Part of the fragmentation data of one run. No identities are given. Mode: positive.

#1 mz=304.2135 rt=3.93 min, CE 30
+++ [over 50%]:
111.1174
++ [15 to 50%]:
69.0707
+ [up to 15%]:
71.0499 112.1206 199.1694

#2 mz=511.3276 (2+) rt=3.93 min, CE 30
+++ [over 50%]:
89.0605 133.0861
++ [15 to 50%]:
91.5943 177.1127
+ [up to 15%]:
73.0291 73.6662 80.0551 87.0448 100.9451 102.0678 108.5764 124.0814 149.1180 334.8035 410.5039 818.9118 912.4778 958.4240

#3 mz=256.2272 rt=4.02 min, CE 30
+++ [over 50%]:
128.9505 174.0211 203.1790 221.1895
++ [15 to 50%]:
124.9830 130.9792 131.9733 133.1011 145.8044 145.9654 146.9610 148.9891 156.0100 161.1327 163.9766 165.9923 169.0435 183.1009 185.3105 189.0079 225.1237 256.2263

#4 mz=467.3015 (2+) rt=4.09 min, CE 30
+++ [over 50%]:
89.0605 133.0862
++ [15 to 50%]:
177.1124
+ [up to 15%]:
73.0291 80.0551 83.7106 87.0447 90.0636 90.5593 91.5925 102.0680 107.0708 124.0810 131.0706 134.0892 146.0938 149.1177 155.0995 178.1156 179.2824 199.1254 203.1296 218.5622 219.1246 221.1389 228.6260 242.5236 276.4742 283.1739

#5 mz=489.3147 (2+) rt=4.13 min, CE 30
+++ [over 50%]:
89.0605 133.0862
++ [15 to 50%]:
177.1125
+ [up to 15%]:
73.0291 80.0551 87.0447 87.2522 91.5921 97.3495 102.0681 107.0711 110.8487 115.0755 121.5495 124.0813 129.6361 131.0711 146.0934 149.1173 155.0988 199.1257 221.1376 232.5404 338.7360 858.6800 936.3825

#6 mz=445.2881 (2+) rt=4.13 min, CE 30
+++ [over 50%]:
89.0604 133.0863
++ [15 to 50%]:
102.0679 177.1125
+ [up to 15%]:
64.2389 69.0708 73.0292 80.0552 87.0449 90.0636 91.5942 107.0708 120.8381 124.0807 128.6158 131.0702 134.0900 146.0945 149.1175 155.0991 175.0968 198.8075 199.1260 221.1390 318.7914 354.8507 363.7934 856.2507 865.4688

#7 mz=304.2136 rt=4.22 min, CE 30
+++ [over 50%]:
111.1174
++ [15 to 50%]:
69.0707
+ [up to 15%]:
71.0499 112.1206 199.1695

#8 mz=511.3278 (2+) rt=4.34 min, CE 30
+++ [over 50%]:
89.0605 133.0862
++ [15 to 50%]:
87.0446 177.1122
+ [up to 15%]:
73.0289 73.0651 80.0553 91.5912 100.5860 100.8737 101.7612 116.7241 134.0901 138.9842 155.0996 199.1244 199.2042 253.4008 303.6127 308.9699 343.5177 361.1152 379.7961 483.2208

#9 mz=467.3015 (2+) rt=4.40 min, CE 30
+++ [over 50%]:
89.0604 133.0862
++ [15 to 50%]:
177.1121
+ [up to 15%]:
67.4454 73.0291 73.0655 80.0551 87.0446 89.1844 90.0637 91.5940 102.0680 107.0710 124.0810 131.0704 133.5887 134.0896 146.0945 149.1173 155.0992 178.1149 221.1390 239.9343 272.1022 283.1751 338.7992 577.8250

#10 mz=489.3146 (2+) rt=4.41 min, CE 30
+++ [over 50%]:
89.0605 133.0863
++ [15 to 50%]:
177.1124
+ [up to 15%]:
73.0292 73.0656 80.0229 80.0553 87.0448 90.0636 91.5945 94.7609 102.0683 102.2680 107.0708 124.0812 131.0706 134.0898 147.8828 149.1178 155.0996 184.2137 199.1252 221.1389 283.1734 398.7589 504.1964 551.6480

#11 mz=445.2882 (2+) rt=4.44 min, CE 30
+++ [over 50%]:
89.0604 133.0862
++ [15 to 50%]:
177.1122
+ [up to 15%]:
69.0707 73.0290 73.0655 76.6096 80.0314 80.0552 82.9302 83.5983 87.0448 87.0810 90.0641 91.5949 102.0680 124.0811 130.3631 131.0710 134.0893 146.0933 146.7250 149.1175 155.0991 199.1252 214.2555 221.1392 316.7961 336.8011 359.0304 423.8473 466.0018 713.2554 807.3464

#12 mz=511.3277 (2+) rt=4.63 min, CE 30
+++ [over 50%]:
89.0605 133.0864
++ [15 to 50%]:
87.0447 177.1127
+ [up to 15%]:
72.9796 73.0289 75.9358 76.7107 78.0430 86.6496 91.5897 91.5947 109.1136 124.0811 131.0700 159.9272 310.7275 334.0460 411.1125 448.8584 930.6254

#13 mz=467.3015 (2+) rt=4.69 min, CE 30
+++ [over 50%]:
89.0604 133.0863
++ [15 to 50%]:
87.0448 102.0680 177.1123
+ [up to 15%]:
73.0292 73.0655 80.0553 84.2265 84.5463 87.0809 90.0633 91.5936 99.0440 107.0707 111.0738 124.0810 126.9740 130.5154 134.0891 146.0934 149.1176 155.0995 155.6013 164.1042 175.0971 177.6140 178.0706 199.1254 217.1721 221.1384 283.1750 293.3561 323.4034 417.6951 544.0234

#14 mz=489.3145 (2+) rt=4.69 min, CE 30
+++ [over 50%]:
89.0605 133.0862
++ [15 to 50%]:
87.0444 149.1172 177.1122
+ [up to 15%]:
73.0292 73.0656 80.0551 83.6535 90.0637 91.5901 91.5962 92.4173 102.0681 103.7163 107.0702 117.0916 124.0812 134.0898 146.0944 155.0995 172.0677 209.0169 221.1386 223.4198 298.8434 450.5872 707.5287 781.1138 791.3721

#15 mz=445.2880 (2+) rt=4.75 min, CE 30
+++ [over 50%]:
89.0605 133.0863
++ [15 to 50%]:
87.0447 177.1122
+ [up to 15%]:
69.0705 73.0290 73.0654 80.0551 90.0637 91.5901 91.5949 102.0682 119.2544 124.0809 124.5816 134.0893 146.0942 149.1178 175.6267 200.1974 205.7636 221.1380 248.7931 277.4221 283.1765 336.8035 772.3063

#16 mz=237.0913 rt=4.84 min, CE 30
+++ [over 50%]:
106.9925 125.0029 152.9977
++ [15 to 50%]:
97.0082 134.9871 167.0497 177.0340 195.0451
+ [up to 15%]:
70.9585 72.9377 78.9978 88.9692 90.9481 90.9775 107.0710 111.0240 111.9850 113.9637 114.9848 130.9794 132.9947 139.0547 146.9749 148.9896 149.0238 149.0393 153.0706 156.0108 161.1326 172.0424 174.0213 179.1429 191.0375 209.0978 222.9600 237.0914

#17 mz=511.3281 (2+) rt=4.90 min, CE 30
+++ [over 50%]:
89.0605 133.0862
++ [15 to 50%]:
91.5942 177.1128
+ [up to 15%]:
80.0551 82.7603 87.0445 87.1066 149.1183 155.0985 189.2838 285.1284 298.7901 417.9521 456.1137 535.6699

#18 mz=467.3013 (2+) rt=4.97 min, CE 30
+++ [over 50%]:
89.0605 133.0861
++ [15 to 50%]:
177.1121
+ [up to 15%]:
73.0291 73.0652 73.5942 73.8872 80.0553 87.0446 90.0638 90.9772 91.5935 102.0681 124.0806 130.7066 131.0703 134.1216 146.0941 149.1178 155.0996 175.0979 199.1255 221.1388 283.1756 289.0871 303.7859 317.3308 389.7654 728.0222

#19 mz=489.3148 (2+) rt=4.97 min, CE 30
+++ [over 50%]:
89.0605 133.0863
++ [15 to 50%]:
87.0446 177.1123
+ [up to 15%]:
72.7063 73.0290 80.0553 90.0638 91.5955 102.0681 107.0712 117.0915 120.2634 124.0811 134.0894 146.0936 147.9342 149.1180 149.2814 152.9910 155.0992 155.4318 165.5006 174.9375 199.1254 221.1394 241.4932 786.7767 911.1453

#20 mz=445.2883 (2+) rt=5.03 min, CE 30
+++ [over 50%]:
89.0606 133.0864
++ [15 to 50%]:
87.0448 177.1123
+ [up to 15%]:
69.0705 73.0292 80.0554 87.0810 90.0638 91.5938 102.0679 107.0707 124.0814 131.0721 138.4836 141.1294 146.0944 149.1065 149.1178 151.8298 155.0992 175.0970 218.6942 221.1378 265.5878 282.6920 336.8036 517.9912 842.9642

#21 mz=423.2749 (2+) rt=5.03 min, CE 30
+++ [over 50%]:
89.0607 133.0864
++ [15 to 50%]:
90.9773 91.5908 91.5960 124.0812 177.1127 327.9677 755.1719
+ [up to 15%]:
62.2079 71.7142 89.8334 98.3473 102.0678 140.3414 232.4991 248.1770 305.0193 460.0869 522.8221 583.1760

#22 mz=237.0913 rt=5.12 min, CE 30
+++ [over 50%]:
106.9926 125.0030 152.9978
++ [15 to 50%]:
97.0082 134.9873 167.0497 177.0340 195.0447
+ [up to 15%]:
70.9584 72.9378 78.9979 87.0446 88.9691 90.9486 90.9772 111.0237 111.9850 113.9641 129.9950 130.9793 139.0552 146.9743 148.9899 149.0243 149.0389 154.0010 156.0112 168.9927 172.0424 174.0215 179.1435 181.1020 191.0376 209.0970 216.0693 237.0917

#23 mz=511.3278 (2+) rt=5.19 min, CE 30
+++ [over 50%]:
89.0605 133.0862
++ [15 to 50%]:
87.0446 91.5914 177.1129
+ [up to 15%]:
73.0290 79.4658 80.0557 102.0684 124.0811 149.1174 221.1371 246.5287 427.8319 822.9658

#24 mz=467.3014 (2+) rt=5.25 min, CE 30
+++ [over 50%]:
89.0605 133.0863
++ [15 to 50%]:
177.1130
+ [up to 15%]:
73.0291 73.0654 80.0552 85.5084 87.0448 90.9775 91.5938 92.9112 102.0684 102.5700 107.0709 108.7632 117.0916 119.4322 124.0810 134.0901 146.0944 147.4726 149.1177 155.0993 175.0970 177.6149 199.1262 221.1393 248.5222 265.1654 283.1760 333.6209 334.2216 510.6130

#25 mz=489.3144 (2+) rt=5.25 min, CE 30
+++ [over 50%]:
89.0605 133.0863
++ [15 to 50%]:
87.0449 177.1119
+ [up to 15%]:
73.0292 80.0555 90.0635 91.5948 102.0683 107.0710 111.0741 115.0760 124.0807 134.0892 149.1171 151.9248 155.0992 159.4614 175.0973 199.1256 221.1386 242.1656 283.1758 327.2027 330.0334 330.6223 358.7532 591.6164

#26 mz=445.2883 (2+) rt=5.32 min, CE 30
+++ [over 50%]:
89.0605 133.0861
++ [15 to 50%]:
87.0448 177.1124
+ [up to 15%]:
67.0018 67.7864 69.6082 69.9454 73.0291 80.0551 90.0639 91.5919 102.0682 104.0809 114.0966 123.7621 124.0809 134.0887 149.1177 155.0990 199.1261 221.1392 230.4457 238.2238 279.7858 327.2090 358.8516 359.0273 591.3890 728.9565

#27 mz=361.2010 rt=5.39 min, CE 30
+++ [over 50%]:
197.0815 278.9245 296.9355
++ [15 to 50%]:
93.0712 198.0843 225.8873 236.8785 254.8884 338.9832
+ [up to 15%]:
56.9717 69.1021 115.9436 137.0606 163.1972 177.0924 224.9272 297.9370 320.9752

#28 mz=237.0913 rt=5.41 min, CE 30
+++ [over 50%]:
106.9926 125.0030 152.9977
++ [15 to 50%]:
97.0082 111.0240 134.9873 167.0499 177.0339 195.0447
+ [up to 15%]:
70.9586 72.9379 78.9977 88.9690 90.9773 111.9848 113.9642 114.9846 130.9795 139.0547 146.9742 148.9899 149.0238 149.0390 153.0704 156.0114 161.1332 172.0422 174.0214 179.1432 191.0367 196.9628 209.0971 216.0676 219.1733 222.9615 237.0918

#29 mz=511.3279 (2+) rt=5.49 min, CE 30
+++ [over 50%]:
89.0605 133.0862
++ [15 to 50%]:
91.5954 177.1123
+ [up to 15%]:
80.0554 85.5514 87.0445 91.5894 102.0683 107.7008 113.0602 124.0810 147.0265 149.1174 155.0999 186.3187 193.7735 274.3492 416.0542 572.4775 575.1510 691.2664 730.7147 838.4439 876.5386 989.9035

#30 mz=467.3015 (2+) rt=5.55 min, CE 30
+++ [over 50%]:
89.0605 133.0862
++ [15 to 50%]:
177.1125
+ [up to 15%]:
67.3418 68.1796 70.1788 71.5818 73.0290 73.0653 80.0553 80.3605 87.0450 90.0634 91.5916 102.0680 107.0706 121.8967 124.0808 131.0704 134.0900 136.6734 146.0938 149.1176 155.1001 155.6007 175.0987 199.1253 221.1387 221.6352 268.1042 346.9825 462.2049 483.6877 499.3521 644.5915 699.7099

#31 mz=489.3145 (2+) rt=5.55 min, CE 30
+++ [over 50%]:
89.0606 133.0862
++ [15 to 50%]:
87.0446 177.1125
+ [up to 15%]:
70.4807 73.0290 80.0552 87.1540 90.0637 91.5898 91.5949 98.7573 102.0680 107.0709 124.0812 129.0391 130.6628 131.0708 133.5881 134.0897 146.0930 149.1176 155.1000 164.1048 199.1257 221.1391 238.9266

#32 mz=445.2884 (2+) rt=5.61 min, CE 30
+++ [over 50%]:
89.0605 133.0862
++ [15 to 50%]:
177.1129
+ [up to 15%]:
63.4087 65.6094 69.0706 71.0013 71.1102 71.9508 73.0291 80.0551 87.0446 91.5936 102.0683 107.0708 108.0847 124.0809 131.0711 134.0899 146.0942 149.1177 155.0996 175.0964 199.1251 221.1389 283.1767 329.0857 344.0767 533.3934 568.6400 639.6583

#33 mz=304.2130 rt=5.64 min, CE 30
+++ [over 50%]:
111.1174
++ [15 to 50%]:
69.0707
+ [up to 15%]:
112.1206 199.1695

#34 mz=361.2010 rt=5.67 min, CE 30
+++ [over 50%]:
278.9243 296.9351
++ [15 to 50%]:
93.0704 197.0815 236.8792 254.8894 260.9129 320.9715 338.9838
+ [up to 15%]:
127.8781 225.8867 297.9350

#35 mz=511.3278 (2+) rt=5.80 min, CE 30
+++ [over 50%]:
89.0604 133.0862
++ [15 to 50%]:
87.0448 177.1117
+ [up to 15%]:
73.0290 73.0653 80.0552 80.9880 83.8243 91.5897 91.5955 92.0728 102.0683 114.2306 124.0809 193.7012 465.2944 779.5429

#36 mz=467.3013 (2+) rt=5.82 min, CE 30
+++ [over 50%]:
89.0605 133.0862
++ [15 to 50%]:
87.0447 177.1125
+ [up to 15%]:
71.8132 73.0290 73.0653 80.0552 87.0815 90.0638 91.5934 102.0683 107.0708 117.0916 124.0811 129.6597 131.0704 132.2375 134.0895 146.0943 149.1177 152.6900 155.0991 168.1077 199.1257 203.3860 216.9021 221.1380 307.5218 367.3200 404.4972 687.8172 780.6390 832.7639 908.4566

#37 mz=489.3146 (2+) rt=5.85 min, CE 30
+++ [over 50%]:
89.0604 133.0863
++ [15 to 50%]:
87.0446 177.1125
+ [up to 15%]:
73.0292 73.0656 73.5857 80.0554 90.0632 91.5891 91.5943 102.0683 107.0707 124.0808 129.5202 131.0703 145.0058 146.3766 149.1176 155.1003 199.1247 221.1398 270.4121 279.4246 283.1756 465.9724

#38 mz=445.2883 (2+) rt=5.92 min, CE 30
+++ [over 50%]:
89.0605 133.0863
++ [15 to 50%]:
87.0449 102.0680 177.1127
+ [up to 15%]:
62.2404 63.1184 63.3712 73.0291 80.0557 91.5903 91.5952 107.0709 124.0810 129.5185 149.1176 155.0994 155.6005 164.1056 178.1161 199.1268 221.1394 359.0297 592.4145

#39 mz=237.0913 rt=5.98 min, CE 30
+++ [over 50%]:
106.9925 125.0029 152.9976
++ [15 to 50%]:
97.0082 134.9871 167.0498 177.0339 195.0445
+ [up to 15%]:
70.9585 72.9379 78.9974 87.0446 90.9480 90.9772 101.0603 111.0238 111.9848 113.9638 121.1015 130.9792 139.0546 146.9738 148.9899 149.0237 149.0391 150.9808 153.0708 156.0110 161.1335 172.0417 174.0213 178.9765 179.1428 201.1644 209.0971 237.0917

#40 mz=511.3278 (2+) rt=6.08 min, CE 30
+++ [over 50%]:
89.0605 133.0861
++ [15 to 50%]:
87.0448 177.1125
+ [up to 15%]:
73.0292 76.8128 77.0232 78.4834 80.0557 91.5897 91.5957 102.0683 114.5776 124.0811 131.6428 136.6490 149.1179 185.0019 198.8719 202.8595 232.5516 288.5734 311.6331 641.8317 671.3785 979.3602

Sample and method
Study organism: Reticulitermes speratus
Instrument: Q Exactive
Run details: sex: female; tissue: Secondary queen midgut content; isolate: SQMC_MT552; organism: Reticulitermes speratus
Accession: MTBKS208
